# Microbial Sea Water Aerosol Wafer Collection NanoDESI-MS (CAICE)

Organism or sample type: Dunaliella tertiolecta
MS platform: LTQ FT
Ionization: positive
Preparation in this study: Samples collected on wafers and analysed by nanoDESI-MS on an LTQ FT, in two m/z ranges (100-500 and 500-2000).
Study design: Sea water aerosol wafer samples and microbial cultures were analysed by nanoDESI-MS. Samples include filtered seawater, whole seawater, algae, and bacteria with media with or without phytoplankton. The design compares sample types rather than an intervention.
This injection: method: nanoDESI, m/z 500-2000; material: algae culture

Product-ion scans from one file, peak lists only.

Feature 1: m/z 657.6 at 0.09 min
trace [<10%]: [227.0,267.0,599.3]
minor [10-30%]: [414.2,454.1]
dominant [>70%]: [413.1,453.1]

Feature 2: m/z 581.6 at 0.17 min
trace [<10%]: [208.9,227.1,356.1,413.2,436.2]
minor [10-30%]: [396.1]
major [30-70%]: [355.1,435.1]
dominant [>70%]: [395.1]

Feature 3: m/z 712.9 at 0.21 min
trace [<10%]: [227.0,267.1,415.3,468.3,469.3,508.3,621.2,640.3,693.8]
minor [10-30%]: [414.2,454.2,467.2,507.2,600.3,611.5,639.3]
major [30-70%]: [453.2,591.0,599.3]
dominant [>70%]: [413.2,590.3,610.5]

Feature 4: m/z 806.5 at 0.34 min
trace [<10%]: [414.1,435.3,454.3,563.3,581.4,590.5,601.4,621.3,640.4,684.9,786.5]
minor [10-30%]: [600.4,639.4,704.7,785.4]
major [30-70%]: [413.1,453.3,599.3,684.0,704.0]
dominant [>70%]: [683.3,703.4]

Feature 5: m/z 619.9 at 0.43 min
trace [<10%]: [245.2,267.1,415.3,431.3,436.2,454.3,499.0,600.3,601.0,601.5]
minor [10-30%]: [227.1,414.3,435.3,498.0,518.0,599.2]
major [30-70%]: [453.2,497.3,517.3]
dominant [>70%]: [413.2]

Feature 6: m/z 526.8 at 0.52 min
trace [<10%]: [228.0,245.1,268.2,283.1,321.3,424.3,424.9,431.3,436.2,454.3,467.4,509.3]
minor [10-30%]: [281.2,404.4,414.2,427.2,453.3]
major [30-70%]: [267.1,435.2]
dominant [>70%]: [227.0,413.1]

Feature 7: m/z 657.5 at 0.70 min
trace [<10%]: [227.1,267.1,599.3]
minor [10-30%]: [414.1,454.2]
major [30-70%]: [453.2]
dominant [>70%]: [413.1]

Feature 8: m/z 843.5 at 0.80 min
trace [<10%]: [414.2,454.3]
minor [10-30%]: [413.2,453.3,600.3,640.3]
major [30-70%]: [639.4]
dominant [>70%]: [599.2]

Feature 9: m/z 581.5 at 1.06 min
trace [<10%]: [209.0,331.2,396.2,413.2,469.3]
major [30-70%]: [355.1,435.2]
dominant [>70%]: [395.1]

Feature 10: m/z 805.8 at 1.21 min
trace [<10%]: [414.3,600.4,785.4]
minor [10-30%]: [453.3,639.4,704.0]
major [30-70%]: [413.3,599.4,703.3]
dominant [>70%]: [683.5]

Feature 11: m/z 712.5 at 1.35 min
trace [<10%]: [227.1,267.1,435.1,468.3,600.3,621.3,640.4,693.5]
minor [10-30%]: [414.2,454.2,467.2,507.3,591.6,610.9,611.5,639.3]
major [30-70%]: [453.2,590.9,599.3]
dominant [>70%]: [413.1,590.3,610.4]

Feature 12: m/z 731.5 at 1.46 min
minor [10-30%]: [453.3,491.3,517.3,599.3,612.3,629.3,631.4,703.3]
major [30-70%]: [413.1,489.2,490.1,590.9,609.7,610.4,611.1,662.6,663.4,683.9]
dominant [>70%]: [590.3,630.3,649.5,683.3]

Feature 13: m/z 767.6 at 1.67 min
trace [<10%]: [396.1,436.1,599.3,622.3,646.3,667.3,674.2,716.5,717.4,749.5]
minor [10-30%]: [355.2,435.1,542.3,582.2,621.3]
major [30-70%]: [395.2]
dominant [>70%]: [541.2,581.2]

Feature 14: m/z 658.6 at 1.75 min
trace [<10%]: [227.1,415.2,455.3,599.4]
minor [10-30%]: [414.2,454.3]
dominant [>70%]: [413.1,453.2]

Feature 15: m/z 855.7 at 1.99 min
minor [10-30%]: [453.3,599.4,600.4,614.3,616.3,639.4,683.9,686.5,703.6,735.6,777.0,787.5,796.6,805.6,825.4]
major [30-70%]: [413.2,610.3,683.3,773.6,776.4,786.9]
dominant [>70%]: [615.3]

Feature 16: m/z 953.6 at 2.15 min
trace [<10%]: [435.2,622.4,808.5,831.5,832.9,851.6,895.7,902.7]
minor [10-30%]: [355.2,395.3,542.3,582.3,728.4,768.4,807.4,832.2,853.4]
major [30-70%]: [541.2,621.4,727.3]
dominant [>70%]: [581.3,767.4]

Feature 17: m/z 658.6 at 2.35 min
trace [<10%]: [227.1,267.2,412.7,415.3,455.3]
minor [10-30%]: [414.2,454.1]
major [30-70%]: [453.1]
dominant [>70%]: [413.2]

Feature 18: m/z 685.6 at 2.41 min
minor [10-30%]: [355.2,395.2,414.2,481.2,563.9,598.5,599.4,610.8,611.3,635.3,635.9,640.4,667.4]
major [30-70%]: [441.2,443.2,444.3,453.3,561.7,581.8,590.8]
dominant [>70%]: [413.2,639.2]

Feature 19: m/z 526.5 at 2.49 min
trace [<10%]: [187.1,228.1,241.2,249.1,268.2,321.2,373.2,424.2,431.3,436.2,454.3,467.3]
minor [10-30%]: [245.1,281.2,404.2,414.3,427.3]
major [30-70%]: [267.1,435.2,453.3]
dominant [>70%]: [227.0,413.1]

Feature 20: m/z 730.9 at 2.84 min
minor [10-30%]: [630.3]
major [30-70%]: [489.2,629.4]
dominant [>70%]: [663.3]

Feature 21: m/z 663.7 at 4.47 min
trace [<10%]: [495.3,552.3]
minor [10-30%]: [608.3]
major [30-70%]: [551.2]
dominant [>70%]: [607.2]

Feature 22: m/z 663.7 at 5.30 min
trace [<10%]: [552.3]
minor [10-30%]: [551.2,608.3]
dominant [>70%]: [607.3]

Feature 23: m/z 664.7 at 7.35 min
trace [<10%]: [423.3,609.3]
minor [10-30%]: [551.3,552.3]
major [30-70%]: [608.2]
dominant [>70%]: [607.2]

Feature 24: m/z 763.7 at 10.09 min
trace [<10%]: [608.3,745.3]
minor [10-30%]: [607.3]
major [30-70%]: [664.4]
dominant [>70%]: [663.3]

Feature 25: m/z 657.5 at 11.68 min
trace [<10%]: [599.5]
minor [10-30%]: [414.2,454.2]
dominant [>70%]: [413.1,453.3]

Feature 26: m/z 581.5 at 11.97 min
trace [<10%]: [563.3]
minor [10-30%]: [396.2]
major [30-70%]: [355.2,435.2]
dominant [>70%]: [395.2]

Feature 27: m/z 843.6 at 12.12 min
minor [10-30%]: [413.3,453.3,600.3,640.3]
major [30-70%]: [639.3]
dominant [>70%]: [599.3]

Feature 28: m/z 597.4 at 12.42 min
trace [<10%]: [453.4,510.4]
minor [10-30%]: [436.3,579.3]
dominant [>70%]: [435.2]

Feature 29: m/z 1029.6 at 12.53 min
trace [<10%]: [600.4]
minor [10-30%]: [413.2,786.4,826.4]
major [30-70%]: [639.3,825.4]
dominant [>70%]: [599.4,785.4]

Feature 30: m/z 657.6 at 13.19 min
trace [<10%]: [227.0,599.4]
minor [10-30%]: [414.2,454.3]
dominant [>70%]: [413.1,453.2]

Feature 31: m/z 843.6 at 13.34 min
trace [<10%]: [414.2]
minor [10-30%]: [453.3,600.4,640.3]
major [30-70%]: [413.2,639.2]
dominant [>70%]: [599.2]

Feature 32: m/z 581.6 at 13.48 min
trace [<10%]: [356.2,436.3]
minor [10-30%]: [396.2]
major [30-70%]: [355.2,435.2]
dominant [>70%]: [395.2]

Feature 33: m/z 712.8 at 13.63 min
trace [<10%]: [414.2]
minor [10-30%]: [507.4]
major [30-70%]: [453.2,590.9,599.4,611.1]
dominant [>70%]: [413.2,590.3,610.4]

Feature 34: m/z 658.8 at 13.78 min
trace [<10%]: [599.5,601.5,641.5]
minor [10-30%]: [414.2,454.3]
dominant [>70%]: [413.1,453.2]
